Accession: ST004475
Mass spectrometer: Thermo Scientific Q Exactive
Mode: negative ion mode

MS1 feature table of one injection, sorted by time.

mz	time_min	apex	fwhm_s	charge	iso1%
180.957	5.77	7.1e4	2	-	-
245.043	5.77	6.0e4	9	-	-
283.028	5.78	2.8e5	4	-	-
813.015	5.78	2.5e5	4	-	-
201.057	5.78	1.7e5	2	-	-
328.984	5.78	1.6e5	2	-	-
264.016	5.78	1.1e5	4	-	-
519.348	5.78	1.1e5	2	-	-
472.003	5.78	1.0e5	4	-	-
203.032	5.79	2.7e5	5	-	-
346.019	5.79	2.6e5	2	-	-
510.024	5.79	2.0e5	2	-	-
197.043	5.79	1.5e5	10	-	-
209.999	5.80	2.3e5	9	-	-
810.025	5.80	8.9e4	6	-	-
740.002	5.81	2.5e5	5	-	-
157.012	5.81	2.2e5	3	-	-
822.006	5.81	1.9e5	3	-	-
553.011	5.81	1.8e5	7	-	-
171.027	5.81	1.6e5	5	-	-
850.524	5.82	3.1e5	11	-	-
839.546	5.82	2.6e5	7	-	-
292.002	5.82	8.0e4	11	-	-
80.925	5.82	5.1e4	5	-	-
551.451	5.83	3.0e5	8	-	-
444.984	5.83	2.3e5	7	-	-
619.020	5.83	2.2e5	8	-	-
526.987	5.83	2.1e5	3	-	-
305.855	5.83	1.9e5	7	-	-
97.026	5.83	8.4e4	12	-	-
142.303	5.83	7.6e4	5	-	-
292.011	5.83	6.5e4	6	-	-
674.538	5.84	2.8e5	10	-	-
891.525	5.84	2.3e5	7	-	-
633.539	5.84	2.2e5	6	-	-
198.975	5.84	2.0e5	8	-	-
140.009	5.84	9.3e4	5	-	-
85.595	5.84	8.9e4	10	-	-
715.657	5.84	6.5e4	6	-	-
701.022	5.85	2.2e5	5	-	-
140.985	5.85	2.1e5	10	-	-
306.199	5.85	7.9e4	9	-	-
800.049	5.86	2.2e5	3	-	-
932.525	5.86	2.1e5	4	-	-
140.989	5.86	1.9e5	4	-	-
691.187	5.86	1.8e5	8	-	-
897.498	5.87	3.0e5	14	-	-
963.051	5.87	2.7e5	5	-	-
632.525	5.87	2.5e5	8	-	-
973.528	5.87	2.3e5	11	-	-
645.517	5.87	2.1e5	7	-	-
604.013	5.87	2.1e5	10	-	-
387.785	5.87	1.8e5	8	-	-
714.426	5.87	1.6e5	7	-	-
305.078	5.87	1.6e5	4	-	-
305.083	5.87	1.5e5	4	-	-
633.551	5.87	1.4e5	8	-	-
577.548	5.87	8.4e4	13	-	-
225.027	5.88	3.1e5	12	-	-
636.043	5.88	3.0e5	6	-	-
867.016	5.88	8.7e4	10	-	-
986.010	5.88	1.6e5	2	-	-
973.027	5.89	2.8e5	7	-	-
141.124	5.89	2.5e5	13	-	-
82.003	5.89	2.2e5	4	-	-
141.195	5.89	1.7e5	3	-	-
304.963	5.89	1.6e5	3	-	-
222.984	5.89	9.3e4	13	-	-
388.273	5.89	7.3e4	10	-	-
364.979	5.89	7.1e4	3	-	-
686.518	5.90	3.0e5	2	-	-
768.522	5.90	2.7e5	3	-	-
141.051	5.91	1.6e5	8	-	-
728.021	5.91	1.5e5	3	-	-
785.014	5.91	7.5e4	9	-	-
113.993	5.91	7.3e4	9	-	-
141.050	5.92	1.9e5	7	-	-
140.985	5.92	1.7e5	8	-	-
851.024	5.92	1.5e5	5	-	-
616.496	5.92	7.5e4	8	-	-
365.031	5.93	2.2e5	3	-	-
575.997	5.93	2.1e5	3	-	-
140.009	5.93	1.8e5	6	-	-
157.012	5.93	1.6e5	7	-	-
657.498	5.93	1.4e5	2	-	-
172.958	5.93	8.4e4	5	-	-
124.002	5.94	3.1e5	6	-	-
610.069	5.94	2.7e5	10	-	-
551.443	5.94	2.5e5	12	-	-
510.024	5.94	1.7e5	6	-	-
810.024	5.94	1.5e5	5	-	-
82.003	5.95	2.1e5	8	-	-
139.748	5.95	1.2e5	13	-	-
529.069	5.95	7.5e4	10	-	-
468.707	5.96	2.9e5	6	-	-
273.052	5.96	1.2e5	7	-	-
615.995	5.97	2.3e5	8	-	-
447.034	5.97	2.1e5	12	-	-
92.975	5.97	1.2e5	2	-	-
862.002	5.97	1.2e5	7	-	-
141.045	5.98	3.0e5	3	-	-
591.024	5.98	2.7e5	14	-	-
891.525	5.98	2.3e5	2	-	-
780.000	5.98	2.1e5	4	-	-
141.178	5.98	1.8e5	6	-	-
698.499	5.98	1.6e5	7	-	-
141.053	5.98	1.5e5	10	-	-
141.055	5.98	1.4e5	3	-	-
411.991	5.98	1.4e5	5	-	-
141.235	5.98	1.1e5	3	-	-
125.993	5.98	7.0e4	17	-	-
233.154	5.98	5.1e4	4	-	-
137.991	5.99	2.0e5	12	-	-
658.000	5.99	1.9e5	4	-	-
141.195	5.99	1.1e5	7	-	-
251.070	6.00	1.4e5	4	-	-
627.018	6.00	1.3e5	3	-	-
697.998	6.01	2.5e5	8	-	-
545.015	6.01	2.2e5	7	-	-
199.008	6.01	1.4e5	4	-	-
364.978	6.01	5.7e4	6	-	-
696.989	6.01	4.8e4	5	-	-
844.962	6.02	1.3e5	3	-	-
709.978	6.02	1.2e5	3	-	-
529.037	6.02	1.1e5	4	-	-
197.043	6.02	1.0e5	3	-	-
493.994	6.02	9.9e4	7	-	-
635.014	6.02	4.7e4	5	-	-
305.083	6.02	3.9e4	5	-	-
283.028	6.02	2.7e5	18	-	-
82.003	6.02	1.9e5	6	-	-
143.071	6.02	1.9e5	11	-	-
692.072	6.02	1.5e5	6	-	-
130.060	6.02	1.5e5	7	-	-
141.285	6.02	4.9e4	10	-	-
97.066	6.03	1.6e5	3	-	-
87.009	6.03	1.6e5	5	-	-
944.005	6.03	1.4e5	5	-	-
118.041	6.03	1.1e5	4	-	-
750.979	6.03	1.0e5	3	-	-
728.020	6.03	9.0e4	2	-	-
211.059	6.03	8.8e4	6	-	-
128.045	6.03	7.2e4	23	-	-
417.322	6.04	2.0e5	76	-	-
447.066	6.04	1.2e5	10	-	-
862.502	6.04	1.1e5	2	-	-
832.982	6.04	9.3e4	5	-	-
113.993	6.04	4.5e4	5	-	-
82.030	6.04	4.1e4	5	-	-
780.502	6.05	1.5e5	5	-	-
171.027	6.05	1.2e5	6	-	-
141.056	6.05	1.0e5	6	-	-
141.059	6.05	9.5e4	10	-	-
157.012	6.05	8.9e4	6	-	-
365.063	6.05	8.5e4	7	-	-
140.956	6.05	8.1e4	6	-	-
141.077	6.05	7.9e4	5	-	-
140.799	6.05	7.3e4	4	-	-
140.953	6.05	6.3e4	3	-	-
141.045	6.06	1.1e5	5	-	-
150.002	6.06	1.1e5	5	-	-
791.981	6.06	1.0e5	4	-	-
346.260	6.06	1.0e5	8	-	-
140.944	6.06	8.5e4	7	-	-
141.091	6.06	7.6e4	5	-	-
238.994	6.07	1.7e5	15	-	-
554.006	6.07	1.1e5	3	-	-
213.149	6.07	1.0e5	3	-	-
142.996	6.07	9.7e4	6	-	-
495.281	6.07	9.0e4	9	-	-
380.201	6.07	7.9e4	3	-	-
873.982	6.07	4.1e4	2	-	-
328.984	6.08	2.0e5	24	-	-
141.048	6.08	9.4e4	5	-	-
627.975	6.08	9.4e4	3	-	-
532.982	6.08	6.9e4	13	-	-
614.986	6.09	9.7e4	6	-	-
122.022	6.09	6.9e4	16	-	-
668.977	6.09	6.3e4	7	-	-
345.192	6.09	5.6e4	7	-	-
565.322	6.09	3.0e4	6	-	-
307.997	6.10	3.0e5	5	-	-
484.040	6.10	2.2e5	4	-	-
419.228	6.10	1.4e5	7	-	-
241.108	6.10	1.1e5	6	-	-
352.213	6.10	9.4e4	5	-	-
453.234	6.10	6.9e4	5	-	-
461.275	6.10	6.6e4	7	-	-
418.325	6.10	6.6e4	6	-	-
377.182	6.10	6.0e4	5	-	-
127.076	6.10	6.0e4	6	-	-
137.028	6.10	5.7e4	5	-	-
109.030	6.10	5.6e4	6	-	-
327.181	6.10	5.5e4	3	-	-
140.903	6.10	4.6e4	3	-	-
320.034	6.11	3.1e5	5	-	-
402.037	6.11	2.7e5	5	-	-
459.326	6.11	2.7e5	14	1	39
265.075	6.11	2.7e5	8	-	-
99.045	6.11	1.8e5	6	-	-
363.202	6.11	1.8e5	8	1	27
130.061	6.11	1.7e5	42	-	-
120.017	6.11	1.4e5	6	-	-
238.031	6.11	1.4e5	6	-	-
519.347	6.11	1.4e5	4	1	14
375.202	6.11	1.4e5	7	-	-
566.042	6.11	1.3e5	3	-	-
361.187	6.11	1.1e5	6	-	-
137.061	6.11	1.1e5	6	-	-
321.155	6.11	1.1e5	7	-	-
377.218	6.11	1.1e5	4	-	-
163.024	6.11	9.5e4	5	-	-
648.046	6.11	9.2e4	3	-	-
273.134	6.11	9.2e4	5	-	-
431.228	6.11	8.3e4	3	-	-
551.307	6.11	7.3e4	6	-	-
141.055	6.11	7.2e4	9	-	-
153.092	6.11	6.7e4	5	-	-
155.033	6.11	6.1e4	5	-	-
535.290	6.11	5.9e4	3	-	-
301.166	6.11	5.7e4	7	-	-
475.254	6.11	5.6e4	4	-	-
337.187	6.11	5.6e4	6	-	-
349.187	6.11	5.4e4	3	-	-
403.264	6.11	5.0e4	6	-	-
225.994	6.12	2.9e5	9	-	-
259.091	6.12	2.0e5	2	-	-
305.160	6.12	1.6e5	7	-	-
391.197	6.12	1.5e5	4	-	-
259.118	6.12	1.5e5	4	-	-
472.003	6.12	1.4e5	7	-	-
168.066	6.12	1.1e5	6	-	-
393.213	6.12	9.5e4	3	-	-
477.270	6.12	9.2e4	10	-	-
165.028	6.12	9.2e4	3	-	-
319.176	6.12	9.1e4	7	-	-
390.294	6.12	9.0e4	17	-	-
95.050	6.12	8.8e4	7	-	-
435.223	6.12	8.8e4	6	-	-
403.233	6.12	8.3e4	3	-	-
180.038	6.12	8.1e4	5	-	-
507.280	6.12	7.4e4	5	-	-
373.187	6.12	7.1e4	4	-	-
197.048	6.12	6.5e4	7	-	-
291.145	6.12	6.4e4	5	-	-
417.213	6.12	6.3e4	8	-	-
94.972	6.12	5.4e4	10	-	-
359.208	6.12	5.1e4	8	-	-
221.155	6.12	5.1e4	4	-	-
269.212	6.12	4.8e4	49	-	-
379.197	6.13	2.2e5	5	-	-
437.239	6.13	1.9e5	5	-	-
97.066	6.13	1.8e5	7	-	-
333.155	6.13	1.7e5	6	-	-
164.039	6.13	1.6e5	3	-	-
325.184	6.13	1.5e5	7	-	-
317.160	6.13	1.5e5	4	-	-
246.041	6.13	1.5e5	3	-	-
421.244	6.13	1.3e5	7	-	-
357.192	6.13	1.0e5	3	-	-
299.150	6.13	9.8e4	5	-	-
335.090	6.13	9.7e4	2	-	-
335.171	6.13	9.3e4	3	-	-
331.176	6.13	8.7e4	5	-	-
239.059	6.13	8.6e4	5	-	-
535.311	6.13	8.5e4	3	-	-
347.171	6.13	8.1e4	4	-	-
233.103	6.13	7.5e4	2	-	-
405.213	6.13	7.5e4	5	-	-
449.239	6.13	6.9e4	5	-	-
493.265	6.13	6.7e4	3	-	-
315.145	6.13	6.3e4	5	-	-
168.002	6.13	6.2e4	6	-	-
459.260	6.13	6.1e4	4	-	-
395.192	6.13	6.1e4	3	-	-
389.218	6.13	5.7e4	3	-	-
194.988	6.13	5.6e4	5	-	-
387.202	6.13	5.6e4	7	-	-
680.957	6.13	5.6e4	10	-	-
463.255	6.13	5.4e4	6	-	-
217.108	6.13	5.3e4	7	-	-
287.150	6.13	5.3e4	3	-	-
461.239	6.13	5.2e4	4	-	-
598.954	6.13	4.9e4	4	-	-
421.208	6.13	4.7e4	3	-	-
489.270	6.13	4.5e4	3	-	-
215.115	6.13	3.9e4	2	-	-
127.015	6.13	3.9e4	3	-	-
465.234	6.13	3.7e4	3	-	-
395.228	6.13	3.5e4	3	-	-
159.002	6.14	2.4e5	6	-	-
311.168	6.14	2.1e5	9	1	21
277.129	6.14	1.3e5	3	-	-
297.153	6.14	1.2e5	7	-	-
224.165	6.14	1.1e5	6	-	-
244.130	6.14	1.1e5	2	-	-
433.244	6.14	1.1e5	6	-	-
215.051	6.14	1.0e5	5	-	-
511.275	6.14	7.3e4	4	-	-
321.192	6.14	7.0e4	3	-	-
329.160	6.14	6.8e4	4	-	-
491.286	6.14	6.5e4	6	-	-
451.254	6.14	6.5e4	3	-	-
303.181	6.14	6.4e4	3	-	-
479.286	6.14	6.3e4	4	-	-
150.056	6.14	6.2e4	9	-	-
289.129	6.14	6.2e4	3	-	-
275.150	6.14	5.9e4	7	-	-
148.950	6.14	5.9e4	9	-	-
196.011	6.14	5.5e4	3	-	-
195.102	6.14	5.5e4	5	-	-
696.988	6.14	5.4e4	5	-	-
435.260	6.14	5.2e4	7	-	-
249.016	6.14	4.8e4	2	-	-
417.249	6.14	4.3e4	5	-	-
361.223	6.14	4.2e4	5	-	-
271.119	6.14	4.1e4	6	-	-
225.113	6.14	4.1e4	2	-	-
249.081	6.14	4.0e4	5	-	-
553.322	6.14	3.7e4	3	-	-
359.171	6.14	3.6e4	8	-	-
319.140	6.14	3.2e4	6	-	-
111.045	6.15	9.6e4	9	-	-
163.062	6.15	9.4e4	10	-	-
450.979	6.15	6.5e4	14	-	-
97.029	6.15	5.9e4	6	-	-
261.134	6.15	5.3e4	5	-	-
196.073	6.15	5.2e4	2	-	-
87.020	6.15	4.5e4	37	-	-
153.056	6.15	3.7e4	8	-	-
109.066	6.15	3.7e4	4	-	-
173.118	6.15	2.9e4	5	-	-
195.077	6.16	4.4e4	11	-	-
105.038	6.16	2.8e4	14	-	-
148.905	6.17	5.2e4	4	-	-
92.034	6.17	4.2e4	46	-	-
98.949	6.17	3.9e4	20	-	-
156.066	6.17	3.5e4	5	-	-
83.050	6.17	2.6e4	4	-	-
158.910	6.18	4.5e4	5	-	-
119.947	6.18	3.7e4	3	-	-
316.979	6.18	3.3e4	8	-	-
165.056	6.18	3.0e4	11	-	-
140.009	6.18	2.7e4	4	-	-
105.955	6.19	1.5e5	10	-	-
99.047	6.19	4.9e4	59	-	-
297.102	6.19	3.9e4	5	-	-
124.040	6.19	3.0e4	35	-	-
148.970	6.20	5.7e4	5	-	-
141.045	6.20	4.2e4	8	-	-
516.951	6.20	3.8e4	6	-	-
158.939	6.20	2.6e5	19	-	-
164.072	6.20	6.3e4	38	-	-
150.921	6.20	6.2e4	15	-	-
103.024	6.20	4.2e4	19	-	-
183.005	6.20	4.1e4	36	-	-
421.001	6.20	2.7e4	3	-	-
167.065	6.20	2.7e4	6	-	-
202.026	6.21	1.4e5	28	-	-
101.981	6.21	8.6e4	7	-	-
119.976	6.21	7.6e4	11	-	-
124.052	6.21	6.1e4	40	-	-
230.039	6.21	5.4e4	7	-	-
152.919	6.21	4.3e4	21	-	-
168.030	6.21	3.6e4	22	-	-
120.977	6.21	3.3e4	14	-	-
163.040	6.21	3.1e4	28	-	-
135.971	6.22	8.9e4	16	-	-
193.065	6.22	8.7e4	14	-	-
368.977	6.22	8.3e4	22	-	-
145.971	6.22	3.6e4	16	-	-
196.025	6.22	3.0e4	16	-	-
303.233	6.22	2.9e4	77	-	-
158.989	6.23	1.2e5	26	-	-
165.038	6.23	1.1e5	22	-	-
164.984	6.23	4.9e4	19	-	-
125.043	6.23	3.0e4	21	-	-
118.005	6.23	2.9e4	23	-	-
132.929	6.23	2.6e4	6	-	-
117.929	6.24	4.8e4	12	-	-
131.091	6.24	4.4e4	59	-	-
248.973	6.24	3.9e4	22	-	-
161.884	6.24	3.3e4	11	-	-
159.887	6.25	1.6e5	8	-	-
161.885	6.25	7.3e4	5	-	-
434.948	6.25	4.8e4	14	-	-
153.031	6.25	3.2e4	17	-	-
112.015	6.25	3.0e4	8	-	-
120.987	6.25	2.9e4	11	-	-
182.893	6.25	2.6e4	6	-	-
159.939	6.26	9.9e4	15	-	-
124.984	6.26	8.4e4	7	-	-
157.994	6.26	7.5e4	25	-	-
100.986	6.26	3.1e4	47	-	-
125.036	6.26	2.9e4	27	-	-
154.051	6.26	2.9e4	6	-	-
88.004	6.27	1.8e5	21	-	-
119.026	6.27	1.5e5	3	-	-
253.086	6.27	1.2e5	9	-	-
114.020	6.27	6.0e4	203	-	-
